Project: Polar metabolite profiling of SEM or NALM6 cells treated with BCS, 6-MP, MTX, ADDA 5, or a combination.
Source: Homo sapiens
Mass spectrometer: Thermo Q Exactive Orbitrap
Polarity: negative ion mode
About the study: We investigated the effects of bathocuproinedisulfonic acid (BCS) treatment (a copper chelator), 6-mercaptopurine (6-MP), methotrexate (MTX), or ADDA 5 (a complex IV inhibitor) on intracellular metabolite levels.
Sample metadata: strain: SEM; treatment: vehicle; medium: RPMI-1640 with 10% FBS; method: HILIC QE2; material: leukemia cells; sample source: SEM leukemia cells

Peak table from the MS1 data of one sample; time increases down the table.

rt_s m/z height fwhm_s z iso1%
571 345.058 9.2e5 16 1 26
571 169.016 7.0e5 16 - -
571 461.075 6.5e5 10 1 13
571 170.011 5.7e5 6 - -
571 229.047 5.4e5 6 - -
571 291.072 5.3e5 11 - -
571 231.052 4.1e5 11 - -
571 379.089 3.8e5 18 - -
571 468.100 3.1e5 12 - -
571 347.043 2.7e5 12 - -
571 232.046 2.6e5 6 - -
571 291.036 2.3e5 4 - -
571 266.059 2.0e5 4 - -
571 284.268 2.0e5 16 - -
571 228.052 1.9e5 4 - -
571 243.015 1.9e5 4 - -
571 404.084 1.8e5 4 - -
571 314.052 1.8e5 19 - -
571 572.003 1.8e5 7 - -
571 292.086 1.7e5 3 - -
571 289.056 1.5e5 4 - -
572 278.052 2.5e5 7 - -
572 321.047 1.7e6 29 - -
572 175.043 7.4e5 7 - -
572 141.021 5.5e5 18 - -
572 293.052 5.5e5 25 1 5
572 153.021 3.6e5 20 - -
572 389.084 3.2e5 9 - -
572 410.103 2.9e5 30 - -
572 102.020 2.6e5 32 - -
572 377.043 2.6e5 9 - -
572 222.044 2.5e5 6 - -
572 409.008 2.5e5 6 - -
572 227.068 2.4e5 4 - -
572 361.022 2.3e5 6 - -
572 450.090 2.3e5 19 - -
572 536.031 2.0e5 4 - -
572 449.107 2.0e5 4 - -
572 290.052 1.7e5 10 - -
572 281.051 1.4e5 4 - -
